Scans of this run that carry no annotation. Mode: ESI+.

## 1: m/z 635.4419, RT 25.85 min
mz = [226.953, 309.278, 633.456, 635.441]
RelativeIntensity = [1, 1, 1, 100]

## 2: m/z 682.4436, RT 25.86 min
mz = [648.449, 648.951, 649.452, 649.954, 650.455]
RelativeIntensity = [100, 72, 32, 10, 3]

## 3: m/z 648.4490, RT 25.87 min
mz = [309.279, 648.449]
RelativeIntensity = [2, 100]

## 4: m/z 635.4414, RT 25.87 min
mz = [226.952, 283.262, 309.280, 633.454, 635.441]
RelativeIntensity = [1, 1, 1, 1, 100]

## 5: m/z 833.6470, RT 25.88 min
mz = [648.449, 763.555, 764.560, 765.565, 831.616, 833.646]
RelativeIntensity = [4, 4, 4, 1, 10, 100]

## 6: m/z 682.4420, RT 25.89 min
mz = [648.449, 648.951, 649.453, 649.955, 650.456]
RelativeIntensity = [100, 73, 28, 10, 2]

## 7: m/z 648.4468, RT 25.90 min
mz = [309.279, 310.284, 648.449]
RelativeIntensity = [2, 1, 100]

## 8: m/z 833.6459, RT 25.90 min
mz = [648.447, 763.555, 764.558, 831.614, 833.646]
RelativeIntensity = [2, 2, 1, 4, 100]

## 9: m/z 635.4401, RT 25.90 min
mz = [226.951, 283.262, 309.280, 633.454, 635.441]
RelativeIntensity = [1, 1, 1, 1, 100]

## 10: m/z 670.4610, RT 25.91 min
mz = [265.962, 309.279, 635.441, 635.943, 636.446, 636.944, 670.462]
RelativeIntensity = [1, 2, 8, 7, 3, 1, 100]

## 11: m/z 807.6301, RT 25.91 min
mz = [635.441, 635.939, 636.445, 648.449, 649.454, 670.461, 670.964, 737.536, 807.629]
RelativeIntensity = [6, 8, 4, 3, 4, 8, 6, 3, 100]

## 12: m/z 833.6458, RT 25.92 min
mz = [648.447, 763.555, 764.558, 831.615, 833.645]
RelativeIntensity = [1, 1, 1, 2, 100]

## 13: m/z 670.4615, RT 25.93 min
mz = [309.279, 635.442, 635.942, 636.443, 670.462]
RelativeIntensity = [2, 3, 3, 1, 100]

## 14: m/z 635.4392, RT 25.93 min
mz = [226.951, 635.440]
RelativeIntensity = [2, 100]

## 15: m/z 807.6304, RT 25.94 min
mz = [635.441, 649.452, 670.463, 670.964, 671.465, 807.630]
RelativeIntensity = [3, 2, 14, 10, 4, 100]

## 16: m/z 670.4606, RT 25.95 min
mz = [309.278, 310.282, 635.439, 635.942, 670.461]
RelativeIntensity = [3, 1, 1, 1, 100]

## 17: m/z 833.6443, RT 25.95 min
mz = [763.554, 764.555, 831.611, 833.645]
RelativeIntensity = [1, 1, 1, 100]

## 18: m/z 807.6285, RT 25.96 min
mz = [670.460, 670.962, 671.464, 671.967, 807.629]
RelativeIntensity = [22, 20, 10, 2, 100]

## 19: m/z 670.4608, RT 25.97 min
mz = [309.279, 310.282, 670.461]
RelativeIntensity = [3, 1, 100]

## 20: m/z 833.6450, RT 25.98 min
mz = [670.966, 763.556, 764.557, 802.031, 833.646]
RelativeIntensity = [1, 1, 1, 1, 100]

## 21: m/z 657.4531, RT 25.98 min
mz = [283.263, 309.279, 626.436, 657.454]
RelativeIntensity = [1, 2, 1, 100]

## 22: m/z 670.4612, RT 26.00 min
mz = [309.279, 310.283, 670.461]
RelativeIntensity = [3, 1, 100]

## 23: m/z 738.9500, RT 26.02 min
mz = [670.462, 670.964, 671.464, 671.966, 672.469]
RelativeIntensity = [100, 84, 39, 13, 2]

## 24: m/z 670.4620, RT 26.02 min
mz = [309.279, 310.282, 670.462]
RelativeIntensity = [3, 1, 100]

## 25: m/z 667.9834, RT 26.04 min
mz = [67.054, 69.070, 81.070, 83.085, 95.086, 97.101, 265.253, 271.153, 309.279, 310.283]
RelativeIntensity = [4, 5, 4, 4, 5, 3, 5, 5, 100, 26]

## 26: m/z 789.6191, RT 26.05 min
mz = [657.456, 670.464, 670.964, 671.466, 789.620]
RelativeIntensity = [2, 16, 11, 4, 100]

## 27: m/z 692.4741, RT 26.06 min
mz = [309.279, 657.455, 657.956, 658.457, 658.956, 692.475]
RelativeIntensity = [4, 16, 11, 6, 2, 100]

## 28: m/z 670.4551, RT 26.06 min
mz = [309.279, 310.282, 670.461]
RelativeIntensity = [3, 1, 100]

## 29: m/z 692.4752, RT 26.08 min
mz = [309.279, 310.282, 657.453, 657.956, 658.456, 658.957, 692.475]
RelativeIntensity = [4, 1, 5, 5, 2, 1, 100]

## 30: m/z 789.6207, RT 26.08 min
mz = [670.460, 670.963, 719.471, 789.620]
RelativeIntensity = [2, 2, 1, 100]

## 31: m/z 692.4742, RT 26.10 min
mz = [309.279, 310.282, 657.456, 657.954, 692.474]
RelativeIntensity = [5, 1, 1, 1, 100]

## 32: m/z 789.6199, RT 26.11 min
mz = [617.511, 670.460, 789.619]
RelativeIntensity = [1, 1, 100]

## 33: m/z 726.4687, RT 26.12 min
mz = [85.997, 129.988, 137.068, 657.455, 670.462, 670.966, 692.474, 692.976, 693.478, 693.979, 694.481]
RelativeIntensity = [2, 8, 3, 4, 2, 2, 100, 81, 35, 12, 4]

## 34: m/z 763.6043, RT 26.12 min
mz = [692.976, 693.476, 693.981, 763.605]
RelativeIntensity = [23, 10, 6, 100]

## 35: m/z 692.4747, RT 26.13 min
mz = [309.278, 310.282, 692.474]
RelativeIntensity = [5, 1, 100]

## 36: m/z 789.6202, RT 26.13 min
mz = [789.619]
RelativeIntensity = [100]

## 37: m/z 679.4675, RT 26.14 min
mz = [70.064, 115.086, 283.263, 309.278, 648.447, 648.950, 679.466]
RelativeIntensity = [1, 1, 2, 2, 2, 1, 100]

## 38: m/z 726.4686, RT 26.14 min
mz = [129.987, 692.475, 692.976, 693.478, 693.980, 694.480]
RelativeIntensity = [2, 100, 79, 34, 11, 2]

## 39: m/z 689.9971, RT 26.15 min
mz = [67.054, 69.069, 81.070, 83.085, 93.070, 95.085, 265.253, 287.145, 309.279, 310.282, 311.285, 353.305, 611.409, 687.455, 687.957, 689.999]
RelativeIntensity = [2, 3, 4, 4, 2, 3, 3, 2, 100, 22, 2, 2, 2, 2, 3, 4]

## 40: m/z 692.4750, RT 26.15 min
mz = [309.279, 310.282, 692.475]
RelativeIntensity = [5, 1, 100]

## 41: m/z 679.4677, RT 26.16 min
mz = [70.065, 115.087, 283.263, 284.266, 309.279, 679.468]
RelativeIntensity = [1, 1, 2, 1, 2, 100]

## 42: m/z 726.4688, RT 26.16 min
mz = [692.476, 692.978, 693.479, 693.979, 694.482]
RelativeIntensity = [100, 82, 31, 10, 3]

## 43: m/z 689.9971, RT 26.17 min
mz = [67.054, 69.070, 81.070, 83.085, 95.085, 97.100, 265.253, 309.279, 310.283, 311.286, 315.177, 687.453, 690.000]
RelativeIntensity = [2, 3, 4, 3, 2, 2, 3, 100, 23, 3, 2, 2, 3]

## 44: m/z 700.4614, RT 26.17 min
mz = [90.977, 226.952, 670.464, 700.463]
RelativeIntensity = [4, 7, 5, 100]

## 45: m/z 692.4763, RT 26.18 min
mz = [309.279, 310.282, 692.474]
RelativeIntensity = [5, 1, 100]

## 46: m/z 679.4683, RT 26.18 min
mz = [70.065, 115.086, 283.262, 309.279, 679.466]
RelativeIntensity = [1, 1, 2, 2, 100]

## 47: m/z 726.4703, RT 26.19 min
mz = [137.068, 692.475, 692.976, 693.477, 693.980, 694.484]
RelativeIntensity = [2, 100, 81, 34, 9, 3]

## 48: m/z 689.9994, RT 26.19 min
mz = [69.070, 81.070, 83.085, 95.086, 121.100, 265.252, 271.151, 287.144, 309.279, 310.282, 311.286, 315.178, 463.336, 687.452, 687.950]
RelativeIntensity = [5, 4, 3, 5, 3, 4, 3, 2, 100, 22, 3, 3, 2, 3, 2]

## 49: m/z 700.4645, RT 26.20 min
mz = [226.951, 670.461, 700.461]
RelativeIntensity = [5, 10, 100]

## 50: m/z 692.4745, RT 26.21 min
mz = [309.279, 310.282, 692.474]
RelativeIntensity = [5, 1, 100]

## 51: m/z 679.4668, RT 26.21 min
mz = [283.263, 309.278, 679.467]
RelativeIntensity = [2, 2, 100]

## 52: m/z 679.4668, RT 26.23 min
mz = [283.263, 309.279, 679.467]
RelativeIntensity = [2, 1, 100]

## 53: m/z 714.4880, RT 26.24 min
mz = [265.962, 309.279, 679.467, 679.969, 680.471, 680.973, 714.488]
RelativeIntensity = [3, 4, 24, 19, 10, 2, 100]

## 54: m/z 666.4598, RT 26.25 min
mz = [283.261, 309.278, 666.459]
RelativeIntensity = [5, 12, 100]

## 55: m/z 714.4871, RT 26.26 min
mz = [129.987, 265.962, 309.279, 679.467, 679.970, 680.470, 680.969, 714.487]
RelativeIntensity = [1, 2, 4, 8, 6, 3, 1, 100]

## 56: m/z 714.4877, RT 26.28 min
mz = [129.988, 265.962, 309.279, 310.283, 679.469, 679.970, 680.471, 714.489]
RelativeIntensity = [1, 1, 5, 1, 2, 1, 1, 100]

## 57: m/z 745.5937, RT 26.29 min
mz = [166.976, 679.467, 679.969, 692.477, 692.981, 714.489, 714.990, 715.494, 745.595]
RelativeIntensity = [5, 4, 4, 5, 3, 65, 43, 12, 100]

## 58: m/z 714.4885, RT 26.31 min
mz = [265.962, 309.279, 310.282, 714.488]
RelativeIntensity = [1, 5, 1, 100]

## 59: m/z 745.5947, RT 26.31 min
mz = [166.975, 692.474, 714.488, 714.989, 715.491, 715.996, 745.593]
RelativeIntensity = [2, 3, 62, 48, 18, 2, 100]

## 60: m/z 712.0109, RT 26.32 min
mz = [69.070, 81.070, 83.085, 95.085, 97.101, 129.989, 265.251, 265.963, 271.152, 304.973, 309.279, 310.282, 311.285, 679.466, 712.009]
RelativeIntensity = [6, 3, 4, 4, 3, 4, 3, 7, 3, 3, 100, 24, 3, 3, 7]

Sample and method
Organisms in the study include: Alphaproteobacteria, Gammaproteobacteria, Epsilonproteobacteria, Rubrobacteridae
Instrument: maXis
Material: bacterial cells
Extract: acetone extract of biomass
Method: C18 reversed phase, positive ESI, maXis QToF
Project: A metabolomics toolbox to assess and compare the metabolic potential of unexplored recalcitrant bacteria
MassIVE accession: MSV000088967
